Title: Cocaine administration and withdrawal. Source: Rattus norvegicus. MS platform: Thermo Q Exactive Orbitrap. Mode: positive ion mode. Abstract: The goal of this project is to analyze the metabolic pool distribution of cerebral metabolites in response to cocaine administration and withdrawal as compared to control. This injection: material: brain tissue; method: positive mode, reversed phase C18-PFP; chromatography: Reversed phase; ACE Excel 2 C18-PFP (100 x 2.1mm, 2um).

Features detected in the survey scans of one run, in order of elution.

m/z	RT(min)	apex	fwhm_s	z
568.9	2.62	1.6e5	2	1
725.1	2.62	1.4e5	3	1
344.2	2.63	3.8e5	2	1
190.1	2.63	2.1e5	7	-
580.4	2.63	1.2e5	2	-
195.8	2.64	1.7e5	6	-
627.8	2.65	1.8e5	3	-
563.9	2.67	2.6e5	1	-
302.3	2.67	1.6e5	2	-
449.8	2.68	2.3e5	2	1
200.1	2.69	3.8e7	2	1
362.0	2.69	2.3e6	3	1
398.7	2.69	1.2e6	2	1
400.7	2.69	7.5e5	2	1
364.1	2.69	7.4e5	3	1
398.1	2.70	2.3e5	2	-
931.5	2.70	1.3e5	2	1
699.1	2.72	2.8e5	2	-
559.5	2.72	2.0e5	3	-
656.6	2.72	3.4e6	3	-
525.5	2.72	1.4e6	3	-
874.9	2.72	9.5e5	3	-
438.1	2.72	1.2e5	3	1
874.4	2.72	1.2e5	4	-
669.9	2.73	2.5e5	4	1
503.0	2.74	5.0e5	3	-
656.1	2.74	4.6e5	2	-
670.2	2.74	2.6e5	4	-
502.5	2.75	1.3e5	2	-
245.1	2.76	1.9e5	2	1
539.1	2.76	3.7e5	2	1
739.9	2.78	6.9e5	3	1
563.6	2.78	1.3e5	3	-
95.9	2.79	2.6e5	7	-
166.1	2.79	2.4e5	9	-
652.0	2.79	1.4e5	4	-
388.2	2.79	4.5e5	2	1
652.4	2.79	2.2e5	3	-
492.2	2.79	1.3e5	3	-
149.1	2.79	1.2e5	9	-
970.3	2.80	5.8e5	4	-
727.4	2.80	1.3e5	2	-
808.8	2.80	3.8e5	3	-
698.4	2.80	2.2e5	2	1
679.8	2.81	2.6e5	5	-
190.1	2.81	2.5e5	2	1
673.1	2.81	1.8e5	3	-
510.0	2.82	7.3e5	2	-
969.8	2.82	3.8e5	2	-
679.4	2.82	2.7e5	3	1
682.4	2.83	1.5e5	3	1
377.2	2.83	4.0e6	2	1
752.6	2.83	2.5e5	2	1
846.2	2.83	1.3e5	3	-
717.6	2.85	1.4e5	1	-
860.8	2.85	1.4e5	4	-
592.5	2.86	1.8e6	3	-
506.5	2.86	6.3e5	2	1
674.7	2.86	2.4e5	3	-
570.7	2.86	1.8e5	2	1
236.0	2.86	1.7e5	2	1
789.6	2.87	6.7e5	3	1
474.2	2.87	2.7e5	2	-
592.0	2.87	2.5e5	2	-
675.4	2.87	2.3e5	3	-
669.7	2.87	1.4e5	3	-
634.8	2.87	6.5e5	2	-
793.5	2.87	6.4e5	3	1
793.1	2.87	4.9e5	4	-
667.2	2.87	2.8e5	4	-
810.9	2.87	2.6e5	5	-
529.2	2.87	1.8e5	2	1
624.5	2.88	2.7e5	1	-
973.5	2.88	2.3e5	4	-
666.9	2.88	1.7e5	4	-
972.8	2.89	4.1e5	5	1
900.6	2.89	1.7e5	4	-
819.9	2.89	1.3e5	4	1
244.1	2.90	8.7e6	2	1
246.1	2.90	8.1e6	2	1
818.5	2.90	2.6e6	4	-
488.6	2.90	1.8e5	2	-
901.1	2.90	1.3e5	3	-
655.0	2.91	1.4e6	4	-
546.0	2.91	4.1e5	4	1
877.0	2.91	4.0e5	4	-
675.8	2.91	3.6e5	3	-
817.8	2.91	2.9e5	2	-
866.2	2.91	2.5e5	2	1
540.8	2.91	2.0e5	2	1
197.2	2.91	2.5e5	2	-
855.4	2.91	2.2e5	3	1
513.8	2.91	1.6e5	3	1
748.1	2.91	1.5e5	3	-
798.5	2.92	3.6e5	3	-
642.0	2.92	3.5e5	2	-
196.0	2.92	3.1e5	3	-
877.6	2.93	2.0e6	3	-
740.0	2.93	2.0e5	2	-
648.4	2.93	1.6e5	3	1
701.7	2.93	1.6e5	3	-
702.4	2.93	2.5e6	2	1
585.5	2.93	5.5e5	2	-
432.3	2.94	3.7e5	2	1
613.4	2.94	1.9e5	2	-
734.6	2.94	1.7e5	4	1
799.0	2.95	1.2e6	2	-
479.9	2.95	5.1e5	2	-
612.5	2.95	1.4e5	3	-
599.6	2.95	3.2e6	3	-
598.9	2.95	3.3e5	2	-
724.2	2.95	2.0e5	2	-
510.9	2.95	1.4e5	3	1
638.6	2.96	4.4e5	2	-
851.0	2.96	1.5e5	3	-
546.5	2.97	3.0e5	3	-
909.9	2.97	2.3e5	3	-
682.9	2.97	8.0e5	2	-
708.9	2.97	4.3e5	2	1
96.1	2.97	3.6e5	3	-
546.7	2.98	3.6e5	4	-
531.9	2.98	1.8e5	2	-
600.7	2.98	1.6e5	2	-
793.4	2.98	1.4e5	5	-
596.1	2.99	2.5e6	3	-
214.1	2.99	1.8e5	2	1
729.2	2.99	4.8e5	2	1
477.0	2.99	4.4e5	3	1
583.6	2.99	2.3e5	2	-
609.1	2.99	1.3e5	4	-
794.3	3.00	1.2e6	3	-
595.4	3.00	3.7e5	4	-
590.2	3.00	3.0e5	2	-
786.9	3.00	2.8e5	2	1
971.9	3.00	1.5e5	2	-
95.6	3.00	1.5e5	2	-
743.7	3.01	3.5e5	3	-
786.3	3.01	1.8e5	4	-
905.2	3.01	1.8e5	2	-
679.7	3.01	3.4e5	3	1
678.8	3.01	2.2e5	2	-
754.5	3.02	1.6e6	2	-
603.8	3.02	6.9e5	2	-
679.3	3.02	6.5e5	2	-
558.2	3.02	2.7e5	4	-
543.7	3.02	2.4e5	3	-
673.6	3.02	2.0e5	3	1
767.6	3.03	1.1e6	2	-
639.9	3.03	4.8e5	2	-
548.6	3.03	1.3e5	3	-
771.0	3.04	1.2e6	2	-
959.1	3.04	5.4e5	2	-
641.4	3.04	1.9e5	3	-
616.9	3.05	2.3e5	3	-
770.3	3.05	1.5e5	1	-
617.1	3.05	2.0e5	3	-
742.0	3.05	1.5e5	2	-
736.1	3.06	6.5e5	3	1
589.2	3.06	3.6e5	2	-
476.3	3.06	3.4e5	2	1
981.0	3.06	2.2e5	2	-
736.6	3.06	2.2e5	4	1
591.7	3.06	1.7e5	4	1
813.4	3.07	5.2e5	3	-
761.5	3.08	2.1e6	2	-
609.4	3.08	1.1e6	2	-
650.9	3.08	1.7e5	2	-
160.2	3.09	5.7e5	2	1
376.1	3.09	2.0e5	3	1
763.2	3.09	1.4e5	2	1
828.8	3.09	1.3e5	2	1
732.6	3.09	5.4e5	3	-
586.4	3.09	2.5e5	3	1
976.2	3.09	1.6e5	2	1
658.5	3.09	1.3e5	4	1
139.2	3.10	5.9e5	2	1
822.8	3.10	4.1e5	3	1
814.4	3.10	2.4e5	1	1
785.7	3.10	1.4e5	3	-
663.4	3.10	1.3e5	3	-
234.1	3.11	2.4e6	2	1
217.1	3.11	1.5e6	2	1
449.6	3.11	2.5e5	2	-
239.2	3.11	1.9e5	2	1
726.8	3.11	1.7e5	4	-
810.6	3.11	1.4e5	3	-
267.1	3.11	1.4e5	2	1
662.8	3.11	3.3e5	2	-
811.1	3.11	3.2e5	3	-
684.3	3.11	1.7e5	3	1
855.2	3.11	1.6e5	4	1
649.1	3.11	1.5e5	3	1
727.0	3.11	1.4e5	2	-
758.0	3.12	1.8e6	3	-
606.6	3.12	6.6e5	3	-
752.1	3.13	3.0e5	2	-
895.0	3.14	3.9e5	3	-
716.2	3.14	3.3e5	3	1
757.2	3.14	2.3e5	3	-
597.0	3.14	1.4e5	3	-
